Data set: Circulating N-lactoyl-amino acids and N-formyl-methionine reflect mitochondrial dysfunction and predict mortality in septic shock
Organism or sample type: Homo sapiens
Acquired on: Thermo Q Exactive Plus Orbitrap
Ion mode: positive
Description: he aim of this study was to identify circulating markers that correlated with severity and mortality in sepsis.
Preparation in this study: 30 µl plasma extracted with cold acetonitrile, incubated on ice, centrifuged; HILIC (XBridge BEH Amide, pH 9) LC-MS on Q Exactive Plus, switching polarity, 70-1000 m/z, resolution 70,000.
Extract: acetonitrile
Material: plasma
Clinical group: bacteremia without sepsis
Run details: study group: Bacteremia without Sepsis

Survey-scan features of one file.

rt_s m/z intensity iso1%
492 359.164 3.1e5 16
492 207.051 2.7e5 -
492 100.076 2.6e5 -
492 279.203 1.7e5 -
492 98.096 1.5e5 -
492 101.107 1.4e5 -
492 85.065 1.3e5 -
492 72.081 1.3e5 -
492 479.123 1.0e5 -
492 183.110 9.5e4 -
492 135.101 9.2e4 -
492 439.203 7.4e4 -
492 190.156 7.2e4 -
492 113.107 6.9e4 -
492 142.061 5.0e4 -
492 513.236 4.7e4 -
492 142.086 4.4e4 -
492 275.094 4.3e4 -
493 116.066 9.7e4 -
493 477.150 7.8e4 -
493 527.252 6.9e4 -
494 175.152 1.2e5 -
494 327.009 8.8e4 -
494 315.200 8.5e4 -
494 118.069 5.4e4 -
494 361.122 5.1e4 -
494 353.036 4.9e4 -
494 409.012 4.8e4 -
494 163.132 4.7e4 -
494 435.159 4.5e4 -
494 120.081 4.3e4 -
495 134.101 9.8e5 -
495 117.074 8.9e5 4
495 75.055 5.1e5 -
495 80.050 3.7e5 -
495 179.128 3.7e5 17
495 260.197 3.6e5 -
495 289.053 3.3e5 -
495 144.982 2.6e5 -
495 114.066 2.5e5 -
495 185.069 2.5e5 -
495 311.035 2.1e5 -
495 293.218 1.4e5 -
495 134.094 1.3e5 -
495 133.092 1.1e5 -
495 536.078 9.3e4 -
495 148.119 7.4e4 -
495 118.075 6.9e4 -
495 175.088 6.6e4 -
495 387.030 6.0e4 -
495 638.220 5.7e4 -
495 457.021 5.5e4 -
495 239.106 5.2e4 -
495 172.133 5.0e4 -
495 463.161 5.0e4 -
495 367.031 4.8e4 -
495 147.093 4.8e4 -
495 147.132 4.3e4 -
497 155.079 5.2e5 6
497 118.123 3.3e5 8
497 357.249 2.7e5 19
497 146.980 1.4e5 -
497 457.141 6.2e4 -
497 130.106 6.2e4 -
497 265.187 4.2e4 -
499 88.076 5.2e5 -
499 144.102 2.7e5 -
500 114.066 2.3e5 -
500 147.120 1.3e5 -
500 492.114 1.1e5 23
500 514.097 1.1e5 -
500 133.103 1.0e5 -
500 116.066 8.8e4 -
500 273.080 8.3e4 -
500 74.024 7.9e4 -
502 231.069 8.9e4 -
502 133.093 8.7e4 -
502 143.118 4.4e4 -
503 88.076 5.4e5 -
503 171.053 1.2e5 -
503 147.122 5.1e4 -
505 185.128 4.5e4 -
506 163.108 1.1e5 -
508 102.091 5.4e5 -
508 309.166 5.9e4 -
508 217.054 5.2e4 -
509 116.067 6.0e4 -
510 359.044 5.9e4 -
510 87.046 4.6e4 -
515 133.093 6.8e4 -
515 176.141 5.6e4 -
517 130.123 5.7e4 -
518 164.930 3.9e5 -
518 146.081 5.9e4 -
519 500.081 4.5e4 -
523 353.027 6.6e4 -
527 128.954 6.3e5 -
527 186.912 7.0e4 -
528 298.187 2.6e5 13
528 318.130 5.6e4 -
534 128.954 5.3e5 -
541 159.149 1.5e5 -
543 445.969 5.0e4 -
547 128.954 5.2e5 -
547 177.087 3.7e5 -
547 189.087 1.6e5 -
547 509.933 7.2e4 -
547 708.038 4.3e4 30
548 367.991 8.4e5 11
548 235.093 6.1e5 9
548 389.973 3.9e5 -
548 331.054 2.9e5 12
548 465.968 2.5e5 -
548 344.014 2.0e5 12
548 443.986 1.9e5 -
548 487.950 1.6e5 15
548 405.947 1.0e5 -
548 363.036 8.5e4 -
548 712.993 7.4e4 32
548 365.996 5.9e4 -
550 471.977 6.1e4 -
552 128.954 5.2e5 -
552 89.035 1.3e5 -
552 324.002 7.5e4 -
552 348.014 6.4e4 -
552 734.975 5.8e4 -
553 74.097 6.1e5 -
553 302.020 1.3e5 10
553 148.061 1.2e5 -
553 383.965 1.2e5 -
553 315.061 8.5e4 -
553 160.061 6.5e4 -
553 315.095 5.4e4 -
557 187.072 5.2e4 -
557 390.976 4.8e4 -
557 565.927 4.8e4 -
558 128.954 5.7e5 -
558 104.071 4.0e5 -
558 114.066 2.2e5 -
570 103.123 5.3e4 -
571 128.954 6.0e5 -
576 128.954 6.2e5 -
580 147.113 1.2e6 -
598 128.954 6.8e5 -
604 147.113 1.0e6 -
604 180.904 1.1e5 -
608 361.020 5.0e4 -
609 156.077 1.0e6 -
609 257.074 4.5e4 -
609 87.046 4.2e4 -
614 128.954 7.3e5 -
614 144.928 2.3e5 -
614 104.992 1.1e5 -
614 339.038 9.3e4 -
619 128.954 6.8e5 -
624 154.061 4.2e4 -
626 147.113 8.7e5 -
626 142.948 8.4e5 -
631 156.077 8.7e5 -
631 147.113 8.5e5 -
631 128.954 7.4e5 -
639 168.946 5.1e4 -
640 128.954 7.4e5 -
652 147.113 8.7e5 -
659 236.998 4.6e4 -
660 242.908 7.6e4 -
660 193.134 7.1e4 -
665 142.948 8.2e5 -
665 220.926 3.3e5 -
665 340.884 6.3e4 -
665 236.899 6.0e4 -
673 262.907 1.4e5 -
683 114.066 1.7e5 -
685 240.990 4.4e4 -
689 300.892 1.2e5 -
703 114.066 1.7e5 -
704 298.903 6.1e4 -
720 116.071 7.5e5 -
721 142.948 6.8e5 -
721 156.077 5.0e5 -
727 114.066 1.6e5 -
735 188.176 1.6e5 -
746 214.032 1.3e5 10
752 156.077 4.2e5 -
765 86.097 6.7e5 6
765 175.119 6.1e5 -
767 103.123 2.9e5 7
778 89.107 1.1e5 -
781 346.020 1.1e5 -
783 72.081 1.8e5 -
790 203.053 8.2e4 -
790 106.069 7.3e4 -
803 119.086 1.9e5 -
803 219.048 4.7e4 -
808 118.086 1.2e6 -
808 215.016 2.0e5 -
810 176.962 2.4e5 -
810 288.196 4.9e4 -
811 168.998 8.6e4 -
811 85.029 4.5e4 -
816 108.045 5.3e4 -
818 188.092 4.9e4 -
819 84.045 4.0e5 -
819 198.944 2.4e5 -
819 88.058 1.1e5 -
819 180.087 1.0e5 -
819 100.039 8.0e4 -
819 132.075 5.1e4 -
819 254.939 4.6e4 -
819 186.107 4.5e4 -
820 118.050 5.0e4 -
820 262.077 4.4e4 -
824 144.066 7.4e4 -
827 276.921 7.7e4 -
827 124.039 6.7e4 -
832 118.086 1.2e6 -
832 88.039 4.4e4 -
832 81.070 4.3e4 -
833 135.081 2.1e5 -
833 96.995 5.5e4 -
833 286.968 4.4e4 -
833 122.060 4.3e4 -
835 137.133 4.4e4 -
839 126.055 1.2e5 -
839 157.975 7.5e4 -
840 161.024 3.8e5 4
840 214.090 2.6e5 -
840 274.932 1.2e5 -
840 240.000 1.1e5 -
840 224.965 1.1e5 -
840 136.076 5.3e4 -
840 316.979 5.1e4 -
840 103.050 4.5e4 -
840 190.108 4.4e4 -
840 256.973 4.3e4 -
844 239.002 1.3e6 -
844 208.991 1.1e6 -
844 254.975 3.1e5 -
844 209.990 9.8e4 14
844 240.998 8.1e4 -
844 290.906 7.8e4 -
844 210.988 7.2e4 -
844 175.985 6.8e4 -
844 368.002 4.3e4 -
845 318.939 1.7e5 17
845 313.983 1.3e5 20
845 199.009 1.2e5 -
845 174.973 9.1e4 -
845 501.199 5.3e4 29
847 317.172 7.8e4 -
847 340.248 4.9e4 -
847 333.146 4.5e4 -
847 317.943 4.2e4 -
848 295.191 1.1e5 -
850 229.051 5.2e5 5
850 194.118 3.9e5 11
850 231.066 3.6e5 8
850 189.058 2.9e5 6
850 191.074 2.5e5 -
850 165.022 1.3e5 -
850 382.200 9.2e4 -
850 259.061 9.0e4 -
850 167.037 7.2e4 -
850 409.200 6.6e4 -
850 247.040 6.3e4 -
850 245.024 5.9e4 -
850 200.997 4.4e4 -
852 134.118 8.6e4 -
852 338.163 8.5e4 -
852 271.227 5.3e4 -
852 311.163 4.4e4 -
853 299.258 7.2e4 -
854 172.133 1.5e5 -
854 126.066 8.8e4 -
854 185.081 8.0e4 -
856 339.264 2.3e5 20
856 156.077 2.2e5 -
856 122.071 2.1e5 -
856 217.107 9.2e4 -
856 220.133 7.4e4 -
856 186.149 7.1e4 -
856 108.056 7.1e4 -
856 109.101 6.2e4 -
856 223.064 6.1e4 -
856 197.989 5.7e4 -
856 192.088 5.2e4 -
857 120.056 2.6e5 -
857 316.188 1.7e5 -
857 329.005 1.5e5 -
857 327.008 1.5e5 -
857 214.180 1.4e5 -
857 200.165 1.0e5 -
857 128.107 9.7e4 -
857 149.082 7.2e4 -
857 173.082 6.8e4 -
857 143.118 6.6e4 -
857 294.207 5.9e4 -
857 332.162 5.5e4 -
857 331.002 4.8e4 -
857 98.984 4.6e4 -
857 95.086 4.6e4 -
857 159.067 4.5e4 -
857 354.285 4.4e4 -
858 228.196 2.9e5 14
858 174.078 1.1e5 -
858 399.251 7.1e4 -
858 158.154 6.0e4 -
858 163.075 5.4e4 -
858 199.169 5.2e4 -
860 149.024 5.0e5 8
860 279.159 2.5e5 18
860 415.212 1.4e5 24
860 432.238 1.1e5 26
860 473.265 5.8e4 -
860 135.067 5.6e4 -
860 179.118 5.3e4 -
860 136.087 4.9e4 -
861 313.144 5.1e5 21
861 91.054 2.0e5 -
861 205.086 1.4e5 -
861 134.071 1.3e5 -
861 288.254 1.2e5 19
861 262.238 1.2e5 -
861 258.243 7.3e4 -
861 358.201 5.8e4 -
861 288.004 5.6e4 -
861 148.087 4.5e4 -
862 290.269 8.4e5 17
862 256.264 1.5e5 -
862 199.001 1.1e5 -
862 318.300 9.5e4 -
862 353.266 6.4e4 -
863 110.071 2.9e5 6
863 282.279 1.1e5 -
863 381.298 5.0e4 -
865 217.083 4.4e4 -
866 125.107 1.4e5 -
866 142.123 1.1e5 -
867 258.279 7.2e4 -
867 172.170 5.6e4 -
869 122.097 5.8e5 9
869 156.138 4.7e4 -
871 188.176 3.3e5 9
871 263.056 1.9e5 -
871 274.274 1.9e5 13
871 263.038 1.4e5 -
871 339.038 1.2e5 10
871 261.077 1.1e5 -
871 457.161 5.9e4 29
871 337.049 5.4e4 -
871 278.903 5.3e4 -
871 242.973 4.8e4 -
871 353.027 4.3e4 -
873 281.049 3.6e5 -
873 246.243 3.3e5 14
873 224.095 1.6e5 -
873 430.162 1.5e5 -
873 315.068 1.1e5 -
873 297.022 7.8e4 -
873 302.940 4.6e4 -
873 361.020 4.5e4 -
876 218.212 6.5e4 -
878 139.123 1.2e5 -
880 346.311 8.7e4 -
882 304.300 1.6e5 23
882 219.175 5.0e4 -
882 360.128 4.9e4 -
883 348.326 1.1e5 26
883 332.331 4.9e4 -
883 242.284 4.5e4 -
883 303.087 4.2e4 -
884 230.248 3.7e5 16
886 223.045 7.9e4 -
886 270.279 4.8e4 -
887 396.916 1.1e5 24
887 391.961 9.3e4 -
887 272.295 4.6e4 -
888 202.217 1.6e5 -
888 330.098 9.0e4 -
888 174.185 4.3e4 -
893 359.125 3.4e5 -
895 191.154 1.6e5 13
895 375.099 7.2e4 17
895 277.072 5.1e4 -
897 165.139 9.1e4 -
901 137.107 3.2e5 8
901 120.081 2.5e5 7
901 177.139 2.3e5 11
901 185.165 4.4e4 -
908 136.112 4.5e4 -
